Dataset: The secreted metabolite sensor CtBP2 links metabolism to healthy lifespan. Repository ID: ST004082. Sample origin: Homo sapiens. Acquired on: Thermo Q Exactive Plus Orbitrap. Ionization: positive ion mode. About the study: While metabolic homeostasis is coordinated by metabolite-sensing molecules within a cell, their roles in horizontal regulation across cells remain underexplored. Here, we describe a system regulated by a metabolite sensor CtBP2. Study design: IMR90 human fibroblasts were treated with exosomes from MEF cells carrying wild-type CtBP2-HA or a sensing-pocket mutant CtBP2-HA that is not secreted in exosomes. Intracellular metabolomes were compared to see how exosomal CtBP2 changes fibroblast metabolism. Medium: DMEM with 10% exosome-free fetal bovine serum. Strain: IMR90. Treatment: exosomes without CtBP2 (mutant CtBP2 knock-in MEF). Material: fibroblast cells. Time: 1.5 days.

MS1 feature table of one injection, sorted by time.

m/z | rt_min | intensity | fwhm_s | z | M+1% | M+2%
227.114 | 5.30 | 7.4e4 | 2 | 1 | 9 | -
76.076 | 5.30 | 4.7e4 | 3 | - | - | -
697.096 | 5.30 | 2.5e4 | 2 | - | - | -
114.060 | 5.30 | 1.4e5 | 2 | - | - | -
101.060 | 5.30 | 1.4e4 | 58 | - | - | -
72.081 | 5.30 | 1.3e4 | 2 | - | - | -
69.112 | 5.32 | 1.2e4 | 4 | - | - | -
61.040 | 5.33 | 1.2e4 | 47 | - | - | -
133.097 | 5.34 | 4.8e4 | 2 | - | - | -
229.154 | 5.34 | 2.1e4 | 2 | - | - | -
124.093 | 5.34 | 1.5e4 | 2 | - | - | -
90.055 | 5.34 | 1.5e4 | 5 | - | - | -
218.150 | 5.35 | 1.1e5 | 2 | 1 | 10 | -
124.096 | 5.35 | 9.0e4 | 3 | - | - | -
109.579 | 5.35 | 8.3e4 | 2 | - | - | -
116.071 | 5.35 | 7.4e4 | 2 | - | - | -
252.163 | 5.36 | 1.3e5 | 2 | 2 | 23 | -
300.645 | 5.36 | 3.5e4 | 3 | 2 | 24 | -
244.165 | 5.36 | 3.1e4 | 8 | 1 | 14 | -
168.444 | 5.36 | 1.8e4 | 2 | - | - | -
118.086 | 5.37 | 1.2e5 | 8 | - | - | -
134.100 | 5.37 | 9.1e4 | 2 | 1 | 10 | -
754.117 | 5.37 | 2.4e4 | 2 | - | - | -
224.128 | 5.37 | 2.3e4 | 51 | 1 | 13 | -
117.074 | 5.37 | 1.3e4 | 2 | - | - | -
134.094 | 5.37 | 1.2e4 | 2 | - | - | -
227.113 | 5.37 | 8.5e4 | 2 | - | - | -
114.060 | 5.37 | 2.0e4 | 2 | - | - | -
149.117 | 5.39 | 1.3e5 | 2 | - | - | -
221.186 | 5.39 | 7.9e4 | 3 | 1 | 10 | -
129.102 | 5.39 | 6.3e4 | 2 | 1 | 4 | -
105.104 | 5.39 | 4.3e4 | 2 | - | - | -
151.222 | 5.39 | 3.6e4 | 2 | - | - | -
147.116 | 5.40 | 1.2e5 | 3 | - | - | -
147.117 | 5.40 | 1.1e5 | 3 | - | - | -
131.089 | 5.40 | 9.8e4 | 2 | 1 | 5 | -
147.108 | 5.40 | 5.7e4 | 3 | - | - | -
147.134 | 5.40 | 5.6e4 | 2 | - | - | -
147.107 | 5.40 | 4.3e4 | 2 | - | - | -
143.168 | 5.40 | 3.7e4 | 2 | - | - | -
149.002 | 5.40 | 2.1e4 | 4 | - | - | -
103.075 | 5.40 | 1.8e4 | 35 | - | - | -
74.023 | 5.40 | 1.6e4 | 2 | - | - | -
102.128 | 5.41 | 6.0e4 | 2 | 1 | 6 | -
149.128 | 5.41 | 5.7e4 | 3 | - | - | -
73.065 | 5.41 | 5.3e4 | 34 | - | - | -
113.107 | 5.41 | 5.1e4 | 3 | - | - | -
130.084 | 5.41 | 1.6e4 | 3 | - | - | -
133.133 | 5.42 | 7.9e4 | 5 | - | - | -
147.149 | 5.42 | 5.2e4 | 3 | - | - | -
117.138 | 5.42 | 5.0e4 | 3 | 1 | 11 | -
768.132 | 5.42 | 4.0e4 | 2 | 1 | 15 | -
116.107 | 5.42 | 2.8e4 | 4 | - | - | -
161.128 | 5.42 | 2.7e4 | 3 | - | - | -
100.112 | 5.42 | 2.4e4 | 4 | - | - | -
118.122 | 5.42 | 1.8e4 | 4 | - | - | -
264.191 | 5.42 | 1.4e4 | 4 | - | - | -
122.586 | 5.43 | 3.9e4 | 2 | - | - | -
272.171 | 5.43 | 1.3e4 | 8 | - | - | -
118.086 | 5.43 | 1.1e5 | 12 | - | - | -
90.091 | 5.44 | 4.6e4 | 2 | - | - | -
181.987 | 5.45 | 4.3e4 | 19 | - | - | -
123.581 | 5.45 | 3.6e4 | 2 | - | - | -
246.156 | 5.45 | 3.5e4 | 2 | 1 | 8 | -
170.980 | 5.45 | 1.5e4 | 6 | - | - | -
234.145 | 5.46 | 1.0e5 | 2 | 1 | 9 | -
231.613 | 5.46 | 1.5e4 | 2 | - | - | -
137.029 | 5.48 | 2.8e4 | 8 | - | - | -
661.982 | 5.48 | 1.6e4 | 8 | - | - | -
624.033 | 5.49 | 1.5e4 | 10 | 1 | 14 | -
157.086 | 5.49 | 1.2e4 | 19 | - | - | -
74.096 | 5.50 | 8.0e4 | 20 | - | - | -
101.060 | 5.50 | 1.3e4 | 20 | - | - | -
132.958 | 5.51 | 3.1e4 | 2 | - | - | -
660.988 | 5.51 | 2.6e4 | 8 | - | - | -
644.010 | 5.51 | 1.9e4 | 9 | - | - | -
243.108 | 5.52 | 5.4e4 | 2 | - | - | -
194.117 | 5.52 | 1.7e4 | 22 | 1 | 13 | -
265.194 | 5.53 | 6.6e4 | 3 | 2 | 24 | -
136.589 | 5.53 | 5.1e4 | 2 | - | - | -
168.979 | 5.54 | 4.3e4 | 8 | - | - | -
164.984 | 5.54 | 3.0e4 | 15 | - | - | -
131.081 | 5.54 | 1.3e4 | 3 | - | - | -
182.995 | 5.54 | 1.2e4 | 8 | - | - | -
667.086 | 5.55 | 1.9e4 | 9 | - | - | -
180.979 | 5.55 | 1.5e4 | 9 | - | - | -
184.995 | 5.55 | 1.3e4 | 5 | - | - | -
113.060 | 5.55 | 1.3e4 | 4 | 1 | 11 | -
69.113 | 5.56 | 4.6e4 | 8 | - | - | -
262.151 | 5.56 | 4.3e4 | 3 | - | - | -
136.042 | 5.56 | 2.2e4 | 2 | - | - | -
131.579 | 5.56 | 2.1e4 | 3 | - | - | -
161.128 | 5.57 | 8.0e4 | 2 | - | - | -
261.155 | 5.58 | 3.3e4 | 3 | - | - | -
243.108 | 5.58 | 1.6e4 | 3 | - | - | -
292.197 | 5.59 | 8.1e4 | 3 | 1 | 10 | -
116.070 | 5.59 | 4.7e4 | 2 | - | - | -
87.080 | 5.59 | 4.1e4 | 81 | - | - | -
523.342 | 5.59 | 3.9e4 | 2 | - | - | -
130.097 | 5.59 | 3.7e4 | 2 | - | - | -
180.466 | 5.59 | 3.0e4 | 2 | - | - | -
170.006 | 5.59 | 2.9e4 | 3 | - | - | -
132.958 | 5.59 | 2.4e4 | 2 | - | - | -
175.367 | 5.59 | 1.5e4 | 2 | - | - | -
177.134 | 5.60 | 1.3e5 | 3 | 1 | 8 | -
161.139 | 5.60 | 9.5e4 | 3 | 1 | 5 | -
145.145 | 5.60 | 8.8e4 | 2 | - | - | -
201.073 | 5.60 | 7.1e4 | 2 | 2 | 19 | -
130.134 | 5.60 | 5.7e4 | 3 | 1 | 8 | -
147.149 | 5.60 | 4.3e4 | 4 | - | - | -
159.124 | 5.60 | 4.1e4 | 3 | - | - | -
573.256 | 5.60 | 3.3e4 | 3 | 1 | 29 | -
144.113 | 5.60 | 3.2e4 | 3 | - | - | -
252.109 | 5.60 | 2.7e4 | 3 | - | - | -
224.128 | 5.60 | 2.5e4 | 21 | 1 | 22 | -
136.061 | 5.60 | 2.1e4 | 2 | - | - | -
130.086 | 5.60 | 2.0e4 | 3 | - | - | -
80.066 | 5.60 | 2.0e4 | 2 | - | - | -
128.118 | 5.60 | 2.0e4 | 3 | - | - | -
400.141 | 5.60 | 1.9e4 | 2 | - | - | -
200.574 | 5.60 | 1.7e4 | 3 | - | - | -
201.102 | 5.60 | 1.5e4 | 58 | - | - | -
146.129 | 5.60 | 1.4e4 | 3 | - | - | -
270.119 | 5.60 | 1.4e4 | 2 | - | - | -
152.969 | 5.60 | 1.3e4 | 3 | - | - | -
124.096 | 5.60 | 1.2e4 | 3 | - | - | -
123.594 | 5.61 | 8.4e4 | 3 | - | - | -
150.058 | 5.61 | 7.4e4 | 3 | 1 | 8 | 4
104.071 | 5.61 | 5.1e4 | 3 | - | - | -
246.181 | 5.61 | 4.1e4 | 3 | 1 | 10 | -
248.160 | 5.61 | 2.9e4 | 4 | - | - | -
124.584 | 5.61 | 2.1e4 | 2 | - | - | -
214.118 | 5.61 | 1.7e4 | 3 | - | - | -
262.223 | 5.61 | 1.4e4 | 3 | - | - | -
136.062 | 5.61 | 1.3e4 | 3 | - | - | -
256.140 | 5.61 | 1.2e4 | 2 | - | - | -
163.107 | 5.62 | 6.5e4 | 2 | - | - | -
278.218 | 5.62 | 1.4e4 | 5 | - | - | -
175.144 | 5.63 | 4.2e4 | 4 | - | - | -
255.145 | 5.63 | 3.7e4 | 2 | - | - | -
128.076 | 5.63 | 2.0e4 | 2 | - | - | -
69.113 | 5.65 | 3.7e4 | 7 | - | - | -
276.166 | 5.65 | 2.2e4 | 3 | - | - | -
289.161 | 5.66 | 3.2e4 | 3 | 1 | 12 | -
257.124 | 5.68 | 6.3e4 | 2 | 1 | 11 | -
667.086 | 5.68 | 1.5e4 | 6 | 1 | 23 | -
258.145 | 5.68 | 1.2e4 | 2 | - | - | -
138.089 | 5.69 | 5.1e4 | 3 | - | - | -
137.029 | 5.69 | 4.0e4 | 6 | - | - | -
168.979 | 5.69 | 3.7e4 | 7 | - | - | -
156.042 | 5.69 | 1.6e4 | 5 | - | - | -
644.010 | 5.69 | 1.4e4 | 6 | 1 | 18 | -
170.980 | 5.69 | 1.3e4 | 9 | - | - | -
123.014 | 5.69 | 1.3e4 | 5 | - | - | -
137.597 | 5.69 | 9.8e4 | 2 | - | - | -
274.187 | 5.69 | 3.5e4 | 2 | - | - | -
151.097 | 5.69 | 1.8e4 | 3 | - | - | -
276.166 | 5.70 | 1.7e4 | 2 | - | - | -
138.587 | 5.70 | 1.4e4 | 2 | - | - | -
229.099 | 5.71 | 9.2e4 | 7 | 3 | 26 | -
270.119 | 5.71 | 2.0e4 | 2 | - | - | -
110.071 | 5.72 | 5.0e4 | 2 | - | - | -
735.086 | 5.72 | 4.8e4 | 2 | - | - | -
275.171 | 5.72 | 2.7e4 | 2 | - | - | -
229.141 | 5.73 | 2.2e4 | 2 | - | - | -
131.103 | 5.73 | 2.0e4 | 3 | - | - | -
151.768 | 5.73 | 1.7e4 | 3 | - | - | -
135.084 | 5.73 | 1.2e4 | 3 | - | - | -
86.096 | 5.73 | 1.2e4 | 4 | - | - | -
100.087 | 5.74 | 1.4e5 | 2 | - | - | -
116.082 | 5.74 | 1.2e5 | 2 | - | - | -
260.196 | 5.74 | 5.5e4 | 6 | 1 | 20 | -
82.052 | 5.74 | 4.9e4 | 2 | - | - | -
90.055 | 5.74 | 3.9e4 | 2 | - | - | -
273.155 | 5.74 | 3.4e4 | 2 | - | - | -
111.091 | 5.75 | 1.1e5 | 5 | 1 | 8 | -
140.082 | 5.75 | 6.5e4 | 3 | - | - | -
125.071 | 5.75 | 5.9e4 | 3 | - | - | -
126.102 | 5.75 | 5.6e4 | 3 | - | - | -
158.092 | 5.75 | 5.2e4 | 3 | - | - | -
160.570 | 5.75 | 4.5e4 | 2 | - | - | -
142.097 | 5.75 | 4.4e4 | 3 | - | - | -
156.286 | 5.75 | 1.8e4 | 2 | - | - | -
161.128 | 5.75 | 1.6e4 | 2 | - | - | -
109.076 | 5.75 | 1.4e4 | 2 | - | - | -
312.142 | 5.75 | 1.3e4 | 2 | - | - | -
132.958 | 5.75 | 2.8e4 | 8 | - | - | -
145.133 | 5.76 | 4.6e4 | 1 | - | - | -
262.139 | 5.76 | 4.2e4 | 3 | - | - | -
126.091 | 5.77 | 6.0e4 | 2 | 1 | 16 | -
152.092 | 5.77 | 1.3e4 | 3 | - | - | -
277.165 | 5.78 | 6.0e4 | 2 | - | - | -
108.081 | 5.78 | 4.8e4 | 3 | - | - | -
129.576 | 5.78 | 4.2e4 | 2 | - | - | -
279.181 | 5.78 | 3.5e4 | 3 | - | - | -
110.096 | 5.78 | 3.5e4 | 2 | - | - | -
269.160 | 5.78 | 3.2e4 | 3 | - | - | -
171.076 | 5.78 | 3.0e4 | 3 | - | - | -
94.065 | 5.78 | 2.4e4 | 3 | - | - | -
252.207 | 5.78 | 2.0e4 | 2 | - | - | -
